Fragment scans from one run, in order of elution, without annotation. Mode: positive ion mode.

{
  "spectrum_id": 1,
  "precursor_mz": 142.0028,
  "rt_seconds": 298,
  "mz_values": [112.028,129.027,131.959],
  "intensity_values": [96,100,22]
}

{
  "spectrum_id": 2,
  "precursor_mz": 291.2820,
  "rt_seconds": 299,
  "mz_values": [160.135,167.885,187.000,200.079,235.046,253.980,271.283,273.217,288.289,289.294],
  "intensity_values": [14,10,11,11,12,9,8,9,11,100]
}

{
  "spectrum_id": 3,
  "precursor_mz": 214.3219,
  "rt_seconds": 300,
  "mz_values": [109.098,144.087,148.004,149.056,174.048,175.033,183.089,183.137,197.115,199.772],
  "intensity_values": [59,68,97,71,75,88,68,61,63,100]
}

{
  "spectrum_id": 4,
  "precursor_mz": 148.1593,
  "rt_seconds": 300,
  "mz_values": [92.916,105.955,108.044,112.106,114.097,120.110,128.993,129.113,129.980,132.004],
  "intensity_values": [88,86,93,97,100,92,78,81,83,90]
}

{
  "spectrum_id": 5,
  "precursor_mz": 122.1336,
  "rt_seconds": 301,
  "mz_values": [103.954,105.966,106.066,107.075,108.096,109.085],
  "intensity_values": [48,100,89,61,61,78]
}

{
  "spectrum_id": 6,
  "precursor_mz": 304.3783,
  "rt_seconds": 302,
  "mz_values": [151.828,152.980,202.872,242.998,253.882,256.265,285.174,285.294,286.269,292.924],
  "intensity_values": [64,41,51,73,55,100,46,59,82,50]
}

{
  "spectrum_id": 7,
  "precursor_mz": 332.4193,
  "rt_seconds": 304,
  "mz_values": [151.934,156.948,195.154,201.043,272.895,274.900,277.144,289.041,294.100,314.057],
  "intensity_values": [100,71,98,71,73,85,79,71,90,88]
}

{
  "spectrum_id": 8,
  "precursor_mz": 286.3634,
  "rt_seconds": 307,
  "mz_values": [129.090,139.127,169.109,193.022,196.948,212.106,215.010,235.053,268.261,269.268],
  "intensity_values": [24,34,27,34,27,25,34,31,100,31]
}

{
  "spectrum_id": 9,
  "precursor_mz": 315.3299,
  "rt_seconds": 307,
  "mz_values": [133.102,135.115,136.956,184.889,226.904,272.202,273.099,296.116,299.261,307.163],
  "intensity_values": [100,75,76,82,84,78,78,75,100,84]
}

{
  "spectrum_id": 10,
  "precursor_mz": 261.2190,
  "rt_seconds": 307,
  "mz_values": [131.970,143.970,168.972,208.140,259.073,259.294],
  "intensity_values": [77,86,74,100,95,72]
}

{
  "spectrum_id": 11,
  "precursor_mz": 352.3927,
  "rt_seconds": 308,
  "mz_values": [116.058,159.059,167.955,306.208,317.096,350.205],
  "intensity_values": [10,80,78,84,100,75]
}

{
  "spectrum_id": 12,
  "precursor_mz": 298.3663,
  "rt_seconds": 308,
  "mz_values": [141.127,215.971,219.214,239.157,239.236,240.193,257.250,258.245,280.268,281.269],
  "intensity_values": [53,47,51,66,67,55,47,45,57,100]
}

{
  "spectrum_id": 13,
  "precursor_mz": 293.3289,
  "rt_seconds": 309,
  "mz_values": [102.090,142.123,160.138,233.050,233.077,234.970,250.930,253.968,273.224,276.267],
  "intensity_values": [78,77,100,58,91,77,78,59,100,72]
}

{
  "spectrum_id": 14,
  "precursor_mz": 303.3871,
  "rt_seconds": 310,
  "mz_values": [195.032,231.056,240.977,241.097,275.062,276.036,285.215,301.074,301.184,301.215],
  "intensity_values": [69,78,73,100,66,85,59,61,90,66]
}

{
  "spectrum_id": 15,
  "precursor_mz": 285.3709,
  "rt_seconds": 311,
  "mz_values": [108.044,122.101,131.103,133.088,163.152,172.970,184.892,238.875,268.253,277.174],
  "intensity_values": [58,54,58,57,68,56,77,69,100,62]
}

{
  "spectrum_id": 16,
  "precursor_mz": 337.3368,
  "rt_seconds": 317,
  "mz_values": [114.947,248.996,249.040,250.256,260.808,262.047,269.772,284.926,300.874,304.231],
  "intensity_values": [70,73,67,81,73,69,98,100,70,89]
}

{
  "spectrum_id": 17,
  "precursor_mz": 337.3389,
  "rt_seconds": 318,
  "mz_values": [135.113,151.082,230.790,255.155,296.065,297.062,310.748,312.989,325.010,330.189],
  "intensity_values": [77,94,100,90,75,77,88,86,81,79]
}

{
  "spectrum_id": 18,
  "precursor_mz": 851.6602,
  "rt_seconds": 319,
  "mz_values": [135.000,437.195,437.234,438.198,439.191,501.128,584.928,615.839,727.056,808.029],
  "intensity_values": [36,100,38,44,34,25,28,25,27,25]
}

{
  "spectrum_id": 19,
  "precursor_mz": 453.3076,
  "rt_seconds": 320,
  "mz_values": [97.881,314.275,336.856,360.874,388.020,394.023,408.940,413.257,443.042,451.263],
  "intensity_values": [82,88,77,69,84,86,67,84,90,100]
}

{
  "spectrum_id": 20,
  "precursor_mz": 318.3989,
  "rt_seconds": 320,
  "mz_values": [124.991,159.126,171.154,272.993,276.959,282.275,300.281,316.108,316.221,316.317],
  "intensity_values": [40,37,36,56,42,43,36,40,77,100]
}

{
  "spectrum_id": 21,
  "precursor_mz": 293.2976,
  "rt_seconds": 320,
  "mz_values": [98.097,131.003,160.133,161.133,223.090,252.964,287.943],
  "intensity_values": [24,20,100,30,22,22,27]
}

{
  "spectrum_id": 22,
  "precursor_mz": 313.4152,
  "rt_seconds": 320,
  "mz_values": [128.898,140.916,161.017,211.981,219.862,244.952,253.267,254.044,264.762,311.203],
  "intensity_values": [75,77,96,77,74,100,83,75,74,89]
}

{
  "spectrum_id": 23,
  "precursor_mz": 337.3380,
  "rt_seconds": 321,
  "mz_values": [111.081,168.011,168.042,179.166,191.993,247.998,250.051,277.224,332.144,335.182],
  "intensity_values": [81,94,94,100,90,88,100,88,94,88]
}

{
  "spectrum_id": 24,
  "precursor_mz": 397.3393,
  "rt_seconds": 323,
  "mz_values": [111.114,193.006,199.079,213.124,234.788,282.861,338.125,341.242,355.088,356.270],
  "intensity_values": [65,79,63,100,66,54,81,57,74,60]
}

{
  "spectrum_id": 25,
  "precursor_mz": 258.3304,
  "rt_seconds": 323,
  "mz_values": [125.100,135.009,138.090,155.069,195.079,197.918,198.075,219.011],
  "intensity_values": [48,76,72,100,93,74,37,61]
}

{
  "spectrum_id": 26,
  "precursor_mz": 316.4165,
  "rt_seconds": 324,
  "mz_values": [107.873,151.094,198.860,207.099,238.995,249.948,260.734,268.919,297.065,300.277],
  "intensity_values": [87,75,100,98,92,60,40,74,83,55]
}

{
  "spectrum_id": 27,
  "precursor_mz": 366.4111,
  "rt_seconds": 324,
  "mz_values": [164.867,166.113,180.888,185.986,247.992,249.159,277.960,309.073,315.840,333.952],
  "intensity_values": [47,75,61,100,81,60,68,58,63,49]
}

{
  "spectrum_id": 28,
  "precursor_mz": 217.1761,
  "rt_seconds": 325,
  "mz_values": [77.003,133.966,144.051,176.963,180.979],
  "intensity_values": [63,70,73,63,100]
}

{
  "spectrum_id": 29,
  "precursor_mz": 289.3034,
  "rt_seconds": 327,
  "mz_values": [122.849,135.002,219.025,227.021,246.059,256.928,269.255,273.218,287.126,287.160],
  "intensity_values": [98,72,78,100,76,96,67,80,89,91]
}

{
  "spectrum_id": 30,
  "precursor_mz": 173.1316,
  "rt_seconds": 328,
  "mz_values": [110.106,110.124,130.010,130.966,145.135,149.941,154.992,158.004,163.063,171.059],
  "intensity_values": [60,52,73,100,52,53,51,48,47,48]
}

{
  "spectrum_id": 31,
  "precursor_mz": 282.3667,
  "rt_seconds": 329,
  "mz_values": [108.919,121.098,130.932,139.151,173.990,184.092,188.980,222.101,264.274,271.067],
  "intensity_values": [79,74,94,96,89,94,81,77,74,100]
}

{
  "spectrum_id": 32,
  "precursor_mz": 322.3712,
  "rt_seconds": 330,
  "mz_values": [147.953,210.902,218.928,263.146,265.245,283.028,283.058,285.278,304.827,320.261],
  "intensity_values": [53,76,80,84,35,100,60,67,55,69]
}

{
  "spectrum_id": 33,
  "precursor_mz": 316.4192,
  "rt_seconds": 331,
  "mz_values": [105.036,138.101,149.060,162.918,180.140,225.226,254.729,265.916,273.049,314.296],
  "intensity_values": [46,38,100,39,70,33,76,71,37,33]
}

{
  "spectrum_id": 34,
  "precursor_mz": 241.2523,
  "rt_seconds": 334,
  "mz_values": [128.993,197.104,199.138,209.106,223.997,231.773,238.940,239.097],
  "intensity_values": [29,73,100,57,88,74,98,86]
}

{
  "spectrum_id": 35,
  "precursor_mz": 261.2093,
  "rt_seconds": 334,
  "mz_values": [101.851,104.080,131.003,132.971,167.919,196.979,218.958,219.023,259.115,259.168],
  "intensity_values": [69,74,74,59,72,72,67,87,98,100]
}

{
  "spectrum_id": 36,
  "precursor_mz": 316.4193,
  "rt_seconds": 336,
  "mz_values": [108.086,146.194,174.902,211.018,229.007,255.992,281.057,299.068,300.184,301.734],
  "intensity_values": [97,90,91,81,79,78,98,88,100,97]
}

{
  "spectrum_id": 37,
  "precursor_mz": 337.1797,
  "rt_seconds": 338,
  "mz_values": [93.102,159.896,195.975,205.012,260.741,291.115,299.171,321.180,335.215],
  "intensity_values": [64,56,61,62,67,100,77,38,44]
}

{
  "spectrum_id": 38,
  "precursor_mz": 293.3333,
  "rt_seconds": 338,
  "mz_values": [93.959,103.088,142.119,148.140,160.133,161.135,229.996,253.255,272.008,272.984],
  "intensity_values": [32,42,35,29,100,31,31,29,34,30]
}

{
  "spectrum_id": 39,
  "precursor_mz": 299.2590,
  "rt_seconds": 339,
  "mz_values": [135.153,144.855,156.084,173.977,223.893,239.240,240.999,257.248,283.032,284.337],
  "intensity_values": [97,100,77,77,72,89,72,72,77,86]
}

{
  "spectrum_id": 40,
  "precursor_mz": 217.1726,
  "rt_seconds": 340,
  "mz_values": [110.121,120.124,135.000,157.078,160.074,181.041,192.998,196.987,215.089],
  "intensity_values": [12,85,53,42,78,93,70,50,100]
}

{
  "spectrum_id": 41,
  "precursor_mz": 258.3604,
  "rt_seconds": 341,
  "mz_values": [103.080,108.959,177.119,195.173,217.151,221.186,253.734,256.259,256.301,256.849],
  "intensity_values": [78,98,63,100,68,72,80,67,77,70]
}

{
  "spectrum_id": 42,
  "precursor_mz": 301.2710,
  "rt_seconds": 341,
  "mz_values": [149.013,175.033,240.236,241.091,257.094,258.056,266.130,266.286,284.295,285.279],
  "intensity_values": [45,31,39,62,18,44,43,44,100,37]
}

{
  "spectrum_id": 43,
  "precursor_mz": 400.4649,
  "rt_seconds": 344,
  "mz_values": [95.084,159.119,237.064,281.249,296.192,299.106,303.100,341.036,375.711,384.856],
  "intensity_values": [67,65,71,100,68,59,84,68,74,62]
}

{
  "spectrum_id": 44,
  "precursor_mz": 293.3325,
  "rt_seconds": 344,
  "mz_values": [117.996,160.132,161.133,206.922,274.214,275.204,291.202],
  "intensity_values": [21,100,18,15,16,13,23]
}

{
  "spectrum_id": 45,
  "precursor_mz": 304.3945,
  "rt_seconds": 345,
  "mz_values": [91.056,115.038,163.915,172.097,212.082,212.237,253.122,254.092,256.135,260.930],
  "intensity_values": [54,61,61,59,58,100,65,70,77,59]
}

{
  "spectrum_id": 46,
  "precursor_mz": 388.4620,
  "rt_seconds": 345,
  "mz_values": [149.022,224.939,269.248,270.253,331.213,345.777,362.994,372.118,373.827,386.313],
  "intensity_values": [57,64,100,57,55,61,53,46,50,65]
}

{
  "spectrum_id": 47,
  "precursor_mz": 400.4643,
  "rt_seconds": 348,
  "mz_values": [136.121,156.955,249.750,281.249,282.254,338.037,340.206,342.172,355.043,370.144],
  "intensity_values": [73,79,73,79,73,96,82,100,87,80]
}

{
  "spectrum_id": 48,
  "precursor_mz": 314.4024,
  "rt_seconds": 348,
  "mz_values": [182.094,196.965,207.220,231.961,254.292,271.703,277.313,296.293,297.306,299.068],
  "intensity_values": [15,13,14,12,12,13,12,100,34,14]
}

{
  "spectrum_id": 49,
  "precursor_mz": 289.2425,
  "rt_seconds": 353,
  "mz_values": [114.066,115.883,135.968,140.105,146.119,158.114,172.098,216.987,233.090,273.215],
  "intensity_values": [31,32,28,34,32,28,28,28,100,42]
}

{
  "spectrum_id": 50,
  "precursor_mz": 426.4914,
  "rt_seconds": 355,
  "mz_values": [112.923,233.265,248.904,278.883,290.996,294.151,296.202,307.267,337.188,345.144],
  "intensity_values": [78,76,67,80,13,89,96,70,78,100]
}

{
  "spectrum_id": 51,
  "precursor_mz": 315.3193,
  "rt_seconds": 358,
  "mz_values": [135.004,235.856,298.311,313.140,313.239],
  "intensity_values": [37,40,46,35,100]
}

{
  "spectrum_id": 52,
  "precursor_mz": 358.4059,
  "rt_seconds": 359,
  "mz_values": [116.040,254.888,269.243,298.030,298.273,304.308,309.668,322.855,327.656,338.350],
  "intensity_values": [53,61,81,48,100,57,53,54,63,95]
}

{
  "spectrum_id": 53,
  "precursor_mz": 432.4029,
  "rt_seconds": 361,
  "mz_values": [262.991,281.243,356.199,363.236,366.276,376.132,390.693,429.264,430.246,430.353],
  "intensity_values": [72,64,78,66,93,64,100,63,72,82]
}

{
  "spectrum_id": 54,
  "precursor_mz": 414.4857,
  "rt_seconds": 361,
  "mz_values": [192.942,236.926,296.260,347.945,356.920,357.134,370.929,371.170,375.164,382.288],
  "intensity_values": [83,62,75,66,92,87,100,89,74,64]
}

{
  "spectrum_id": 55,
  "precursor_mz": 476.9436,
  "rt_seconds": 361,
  "mz_values": [280.190,332.177,391.973,411.907,428.207,434.200,439.323,446.929,451.200,475.342],
  "intensity_values": [67,70,72,69,100,83,70,84,72,69]
}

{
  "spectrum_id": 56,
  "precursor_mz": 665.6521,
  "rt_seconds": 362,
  "mz_values": [121.100,135.004,258.087,325.757,357.149,373.193,435.196,528.006,575.072,605.132],
  "intensity_values": [98,91,83,100,89,78,98,89,74,78]
}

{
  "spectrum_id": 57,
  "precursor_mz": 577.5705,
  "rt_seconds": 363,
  "mz_values": [158.961,160.989,288.919,355.163,397.963,404.467,450.971,502.032,542.821,575.315],
  "intensity_values": [72,87,70,70,80,76,83,82,100,78]
}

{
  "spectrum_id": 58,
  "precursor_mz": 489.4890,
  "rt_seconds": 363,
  "mz_values": [193.883,273.066,305.920,305.965,357.155,376.278,403.212,408.221,444.163,487.354],
  "intensity_values": [75,71,68,71,68,76,90,71,100,84]
}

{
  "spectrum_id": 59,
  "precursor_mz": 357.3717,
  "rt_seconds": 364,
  "mz_values": [152.811,175.076,206.164,314.191,315.896,321.318,338.341,355.151,355.216,355.278],
  "intensity_values": [27,57,33,37,28,49,47,100,48,37]
}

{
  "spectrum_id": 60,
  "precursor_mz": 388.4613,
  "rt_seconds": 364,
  "mz_values": [173.075,258.974,324.229,324.254,332.082,341.212,346.907,348.862,350.283,351.856],
  "intensity_values": [53,82,66,69,100,60,71,65,69,61]
}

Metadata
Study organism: Homo sapiens
Acquired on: maXis
Study: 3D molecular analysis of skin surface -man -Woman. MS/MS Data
